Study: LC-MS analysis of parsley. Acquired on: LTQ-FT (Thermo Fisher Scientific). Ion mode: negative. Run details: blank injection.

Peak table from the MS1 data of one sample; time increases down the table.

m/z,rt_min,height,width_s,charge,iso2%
1105.0482,104.31,7.5e3,20,-,-
673.2275,104.31,7.1e3,298,-,-
1004.5937,104.31,4.3e3,20,-,-
1227.8018,104.31,4.3e3,83,-,-
944.9410,104.35,9.4e3,168,-,-
381.0507,104.35,4.6e3,25,-,-
480.4590,104.40,1.1e4,45,-,-
552.5310,104.40,9.2e3,25,-,-
409.2832,104.40,6.2e3,45,-,-
502.2980,104.40,5.1e3,28,-,-
1348.9357,104.40,4.7e3,33,-,-
315.7330,104.40,4.3e3,28,-,-
751.5689,104.44,3.1e4,193,-,-
1001.8697,104.44,2.5e4,193,-,-
581.5887,104.48,1.1e4,20,-,-
526.2000,104.48,1.0e4,13,-,-
480.4538,104.48,1.0e4,20,-,-
480.4451,104.48,7.7e3,13,-,-
694.9571,104.48,4.7e3,200,-,-
704.5688,104.52,1.8e4,155,-,-
679.5468,104.56,3.9e4,230,-,-
581.6009,104.56,1.5e4,25,-,-
381.0530,104.56,5.4e3,15,-,-
334.8646,104.56,5.2e3,18,-,-
677.5499,104.61,1.2e5,207,-,-
334.8688,104.61,5.7e3,33,-,-
356.4719,104.61,5.5e3,55,-,-
953.8585,104.69,3.4e4,210,1,-
989.8356,104.69,3.0e4,175,-,-
752.5718,104.69,1.5e4,183,-,-
753.5649,104.69,1.2e4,180,1,-
1002.8669,104.69,8.3e3,165,-,-
480.4782,104.69,7.7e3,20,-,-
736.7189,104.69,7.5e3,20,-,-
442.0394,104.69,5.3e3,25,-,-
409.2965,104.69,5.0e3,33,-,-
356.4852,104.69,4.6e3,15,-,-
381.0695,104.69,4.4e3,28,-,-
678.5534,104.73,4.4e4,215,-,-
581.6309,104.73,1.3e4,15,-,-
526.2388,104.73,1.2e4,13,-,-
736.7031,104.73,8.3e3,34,-,-
581.6414,104.73,5.2e3,15,-,-
650.0703,104.73,4.5e3,15,-,-
650.0586,104.77,1.1e4,23,-,-
1016.8539,104.77,1.0e4,135,-,-
480.4833,104.77,9.1e3,18,-,-
992.8351,104.77,8.7e3,153,-,-
778.5876,104.77,8.1e3,143,1,-
705.5721,104.77,6.7e3,148,-,-
526.2477,104.77,5.3e3,20,-,-
409.3010,104.77,5.0e3,18,-,-
600.3432,104.77,4.5e3,125,-,-
817.5146,104.82,2.1e4,93,-,-
409.2837,104.82,5.6e3,50,-,-
999.8638,104.86,1.1e5,200,1,-
480.4672,104.86,8.2e3,34,-,-
844.9480,104.86,6.1e3,91,-,-
381.0583,104.86,4.8e3,30,-,-
321.2110,104.90,1.2e4,35,-,-
955.8650,104.90,9.0e3,123,-,-
1227.8052,104.90,4.3e3,15,-,-
687.5780,104.94,2.3e5,250,1,-
715.5920,104.94,3.4e4,203,-,-
991.8325,104.94,1.4e4,163,-,-
650.0177,104.94,1.1e4,15,-,-
818.5177,104.94,9.3e3,83,-,-
613.9106,104.94,8.3e3,10,-,-
690.6443,104.94,7.6e3,29,-,-
581.5915,104.94,5.3e3,32,-,-
442.0158,104.94,4.7e3,15,-,-
526.1989,105.03,1.2e4,13,-,-
650.0055,105.03,1.2e4,8,-,-
613.8953,105.03,9.2e3,8,-,-
480.4437,105.03,8.7e3,17,-,-
736.6716,105.03,7.7e3,19,-,-
552.5073,105.03,7.2e3,24,-,-
526.1912,105.03,5.7e3,10,-,-
442.0100,105.03,4.9e3,24,-,-
1088.7975,105.07,1.5e4,14,1,-
575.1430,105.13,6.4e4,9,-,-
785.3757,105.13,7.6e3,9,-,-
336.8587,105.18,2.1e5,7,1,-
628.7187,105.18,1.0e5,7,1,12
482.7889,105.18,1.0e5,7,-,-
774.6483,105.18,3.1e4,7,-,-
190.9282,105.18,2.8e4,7,-,-
190.9288,105.18,2.5e4,7,-,-
626.7237,105.18,2.3e4,7,-,-
334.8635,105.18,1.6e4,11,-,-
335.8620,105.18,1.4e4,7,-,-
772.6529,105.18,9.0e3,7,-,-
481.7923,105.18,8.9e3,7,-,-
581.6275,105.18,8.6e3,17,-,-
526.2362,105.18,7.9e3,18,-,-
650.0525,105.18,7.8e3,13,-,-
408.7888,105.18,7.1e3,13,-,-
479.7112,105.21,6.5e3,13,-,-
